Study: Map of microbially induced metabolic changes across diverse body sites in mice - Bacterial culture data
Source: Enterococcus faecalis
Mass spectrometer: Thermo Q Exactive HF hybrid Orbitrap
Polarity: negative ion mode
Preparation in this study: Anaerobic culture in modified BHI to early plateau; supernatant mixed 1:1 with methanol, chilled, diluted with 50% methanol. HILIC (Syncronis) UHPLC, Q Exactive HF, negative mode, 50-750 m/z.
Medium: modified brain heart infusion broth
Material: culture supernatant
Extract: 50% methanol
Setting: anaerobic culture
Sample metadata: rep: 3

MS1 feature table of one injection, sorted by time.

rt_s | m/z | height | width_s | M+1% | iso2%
239 | 352.873 | 1.5e4 | 5 | - | -
239 | 277.103 | 1.4e4 | 8 | - | -
239 | 621.323 | 1.1e4 | 13 | - | -
240 | 146.045 | 7.1e4 | 7 | - | -
240 | 232.931 | 4.9e4 | 69 | - | -
240 | 113.035 | 3.9e4 | 8 | - | -
240 | 278.979 | 3.0e4 | 47 | - | -
240 | 184.061 | 2.4e4 | 6 | - | -
240 | 89.018 | 2.3e4 | 6 | - | -
240 | 89.031 | 2.2e4 | 8 | - | -
240 | 148.979 | 1.9e4 | 85 | - | -
240 | 247.108 | 1.6e4 | 6 | - | -
241 | 244.970 | 1.0e5 | 10 | 23 | -
241 | 249.807 | 7.8e4 | 12 | - | -
241 | 232.974 | 7.7e4 | 60 | 8 | -
241 | 295.092 | 7.5e4 | 8 | 18 | -
241 | 157.871 | 5.1e4 | 6 | - | -
241 | 339.118 | 3.8e4 | 8 | 21 | -
241 | 157.870 | 3.2e4 | 6 | - | -
241 | 292.081 | 3.2e4 | 5 | - | -
241 | 364.150 | 2.2e4 | 8 | - | -
241 | 226.829 | 1.9e4 | 22 | - | -
241 | 412.052 | 1.6e4 | 5 | - | -
241 | 352.150 | 1.4e4 | 12 | - | -
241 | 159.869 | 1.3e4 | 10 | - | -
241 | 318.894 | 1.1e4 | 8 | - | -
241 | 318.736 | 6.9e4 | 10 | - | -
241 | 195.811 | 4.3e4 | 9 | - | -
241 | 173.962 | 3.6e4 | 10 | - | -
241 | 97.931 | 2.5e4 | 12 | - | -
241 | 134.864 | 2.3e4 | 8 | - | -
241 | 89.030 | 2.3e4 | 14 | - | -
241 | 226.801 | 2.3e4 | 6 | - | -
241 | 257.818 | 1.8e4 | 9 | - | -
241 | 289.742 | 1.7e4 | 16 | - | -
241 | 89.031 | 1.6e4 | 6 | - | -
241 | 248.059 | 1.6e4 | 6 | - | -
241 | 125.873 | 1.2e4 | 8 | - | -
241 | 102.056 | 1.2e4 | 6 | - | -
241 | 145.061 | 1.2e4 | 6 | - | -
241 | 157.050 | 1.2e4 | 9 | - | -
241 | 334.103 | 1.1e4 | 10 | - | -
241 | 285.063 | 1.0e4 | 8 | - | -
241 | 202.957 | 1.0e4 | 6 | - | -
242 | 249.087 | 8.4e4 | 8 | 12 | -
242 | 274.118 | 7.8e4 | 7 | 15 | -
242 | 224.802 | 7.5e4 | 6 | - | -
242 | 229.951 | 7.2e4 | 77 | - | -
242 | 146.982 | 6.3e4 | 55 | - | -
242 | 100.926 | 5.5e4 | 12 | - | -
242 | 312.191 | 4.8e4 | 8 | 16 | -
242 | 132.867 | 4.2e4 | 8 | - | -
242 | 213.888 | 2.6e4 | 8 | - | -
242 | 89.019 | 2.2e4 | 8 | - | -
242 | 187.041 | 2.2e4 | 8 | - | -
242 | 244.849 | 2.1e4 | 6 | - | -
242 | 134.865 | 2.0e4 | 8 | - | -
242 | 246.846 | 2.0e4 | 5 | - | -
242 | 255.821 | 2.0e4 | 8 | - | -
242 | 310.095 | 1.5e4 | 8 | - | -
242 | 183.969 | 1.3e4 | 28 | - | -
242 | 315.975 | 1.2e4 | 7 | - | -
242 | 100.914 | 1.2e4 | 15 | - | -
242 | 228.798 | 1.2e4 | 8 | - | -
242 | 320.124 | 1.1e4 | 8 | - | -
242 | 226.799 | 1.1e4 | 8 | - | -
243 | 257.113 | 3.3e4 | 6 | - | -
243 | 227.959 | 1.7e4 | 12 | - | -
243 | 219.076 | 1.7e4 | 8 | - | -
243 | 139.051 | 1.2e4 | 6 | - | -
243 | 183.040 | 2.8e4 | 6 | - | -
244 | 244.081 | 2.6e4 | 6 | - | -
244 | 292.093 | 1.4e4 | 6 | - | -
245 | 227.103 | 9.8e4 | 7 | 10 | -
245 | 222.810 | 7.2e4 | 3 | - | -
245 | 314.134 | 2.2e4 | 8 | - | -
245 | 127.001 | 1.0e4 | 8 | - | -
246 | 157.872 | 3.9e4 | 6 | - | -
246 | 107.025 | 3.2e4 | 10 | - | -
246 | 89.017 | 1.9e4 | 8 | - | -
246 | 266.826 | 3.4e4 | 3 | - | -
246 | 121.051 | 1.9e4 | 4 | - | -
246 | 188.056 | 1.2e4 | 10 | - | -
246 | 297.938 | 1.1e4 | 63 | - | -
247 | 201.087 | 2.4e4 | 14 | - | -
247 | 287.745 | 1.7e4 | 15 | - | -
248 | 222.810 | 7.7e4 | 6 | - | -
248 | 89.030 | 1.6e4 | 5 | - | -
248 | 89.020 | 1.5e4 | 12 | - | -
248 | 380.712 | 1.5e4 | 9 | - | -
248 | 310.751 | 1.2e4 | 7 | - | -
248 | 215.066 | 1.1e4 | 9 | - | -
248 | 212.038 | 3.9e4 | 6 | - | -
248 | 182.873 | 3.4e4 | 17 | - | -
248 | 168.066 | 2.0e4 | 7 | - | -
248 | 198.022 | 1.6e4 | 6 | - | -
248 | 309.173 | 1.3e4 | 8 | - | -
248 | 333.758 | 1.3e4 | 10 | - | -
248 | 311.783 | 1.0e4 | 6 | - | -
249 | 117.928 | 7.5e4 | 30 | - | -
249 | 222.076 | 6.8e4 | 5 | 10 | -
249 | 293.178 | 2.3e4 | 7 | - | -
249 | 215.103 | 1.3e4 | 7 | - | -
249 | 180.917 | 1.1e4 | 45 | - | -
250 | 61.988 | 1.0e5 | 36 | - | -
250 | 89.009 | 9.6e4 | 10 | - | -
250 | 89.040 | 4.6e4 | 2 | - | -
250 | 197.092 | 3.0e4 | 5 | - | -
250 | 299.113 | 2.7e4 | 7 | - | -
250 | 127.003 | 1.9e4 | 6 | - | -
250 | 84.951 | 1.5e4 | 7 | - | -
250 | 82.954 | 4.2e4 | 8 | - | -
250 | 213.087 | 3.6e4 | 7 | - | -
250 | 208.851 | 1.3e4 | 6 | - | -
251 | 89.008 | 4.4e4 | 3 | - | -
252 | 89.040 | 9.3e4 | 3 | - | -
252 | 328.186 | 3.9e4 | 7 | 19 | -
252 | 89.031 | 1.2e4 | 8 | - | -
252 | 365.118 | 1.2e4 | 8 | - | -
252 | 191.049 | 7.6e4 | 5 | - | -
252 | 148.043 | 6.5e4 | 6 | - | -
252 | 158.900 | 5.8e4 | 10 | - | -
252 | 265.147 | 5.3e4 | 8 | 13 | -
252 | 151.060 | 3.9e4 | 11 | - | -
252 | 412.171 | 3.4e4 | 8 | 18 | -
252 | 141.066 | 3.1e4 | 8 | - | -
252 | 198.076 | 1.2e4 | 6 | - | -
253 | 314.113 | 3.4e4 | 6 | - | -
253 | 253.043 | 2.7e4 | 8 | - | -
253 | 208.851 | 2.3e4 | 3 | - | -
253 | 89.018 | 1.6e4 | 6 | - | -
253 | 207.038 | 1.2e4 | 8 | - | -
253 | 238.891 | 1.0e4 | 18 | - | -
254 | 199.880 | 1.0e5 | 9 | - | -
254 | 89.040 | 8.8e4 | 7 | - | -
254 | 206.854 | 8.0e4 | 10 | - | -
254 | 262.833 | 4.2e4 | 8 | - | -
254 | 185.844 | 3.8e4 | 13 | - | -
254 | 245.817 | 3.6e4 | 13 | - | -
254 | 208.060 | 3.3e4 | 7 | - | -
254 | 197.066 | 3.3e4 | 8 | - | -
254 | 287.087 | 3.0e4 | 8 | - | -
254 | 268.821 | 3.0e4 | 8 | - | -
254 | 203.905 | 2.9e4 | 10 | - | -
254 | 201.926 | 2.8e4 | 11 | - | -
254 | 201.051 | 2.8e4 | 7 | - | -
254 | 214.934 | 2.7e4 | 13 | - | -
254 | 242.854 | 2.7e4 | 13 | - | -
254 | 259.900 | 2.4e4 | 10 | - | -
254 | 236.894 | 2.2e4 | 18 | - | -
254 | 313.868 | 2.2e4 | 9 | - | -
254 | 395.118 | 1.8e4 | 8 | - | -
254 | 121.913 | 1.8e4 | 13 | - | -
254 | 274.857 | 1.7e4 | 7 | - | -
254 | 288.834 | 1.6e4 | 5 | - | -
254 | 179.879 | 1.4e4 | 17 | - | -
254 | 89.017 | 1.4e4 | 10 | - | -
254 | 245.815 | 1.2e4 | 13 | - | -
254 | 292.054 | 1.2e4 | 10 | - | -
254 | 411.223 | 1.1e4 | 6 | - | -
254 | 241.092 | 1.1e4 | 10 | - | -
254 | 271.901 | 1.0e4 | 6 | - | -
254 | 284.980 | 1.0e4 | 8 | - | -
254 | 270.072 | 1.0e4 | 7 | - | -
255 | 229.860 | 5.2e4 | 5 | - | -
255 | 183.847 | 4.8e4 | 13 | - | -
255 | 285.839 | 3.0e4 | 6 | - | -
255 | 239.827 | 3.0e4 | 13 | - | -
255 | 169.989 | 2.9e4 | 10 | - | -
255 | 155.906 | 2.6e4 | 13 | - | -
255 | 301.103 | 2.5e4 | 6 | - | -
255 | 343.081 | 2.3e4 | 10 | - | -
255 | 291.097 | 2.0e4 | 6 | - | -
255 | 97.968 | 1.6e4 | 10 | - | -
255 | 258.923 | 1.5e4 | 15 | - | -
255 | 183.885 | 1.4e4 | 6 | - | -
255 | 242.823 | 1.2e4 | 10 | - | -
255 | 265.829 | 1.2e4 | 6 | - | -
255 | 90.028 | 1.0e4 | 6 | - | -
255 | 390.102 | 1.3e4 | 7 | - | -
256 | 88.040 | 6.3e4 | 6 | - | -
256 | 351.092 | 5.9e4 | 7 | 12 | -
256 | 131.046 | 3.5e4 | 6 | - | -
256 | 305.086 | 2.8e4 | 7 | - | -
256 | 213.123 | 2.6e4 | 11 | - | -
256 | 275.102 | 2.3e4 | 5 | - | -
256 | 89.018 | 1.5e4 | 8 | - | -
256 | 301.833 | 1.4e4 | 12 | - | -
256 | 251.851 | 1.2e4 | 13 | - | -
257 | 148.062 | 8.0e4 | 6 | - | -
257 | 290.862 | 2.9e4 | 15 | - | -
257 | 280.824 | 1.0e4 | 20 | - | -
257 | 139.039 | 1.5e4 | 5 | - | -
257 | 218.818 | 1.5e4 | 4 | - | -
258 | 89.008 | 9.3e4 | 10 | - | -
258 | 222.810 | 9.1e4 | 8 | - | -
258 | 168.989 | 3.6e4 | 4 | - | -
258 | 212.978 | 2.5e4 | 4 | - | -
259 | 178.920 | 3.2e4 | 52 | - | -
259 | 270.941 | 2.8e4 | 35 | - | -
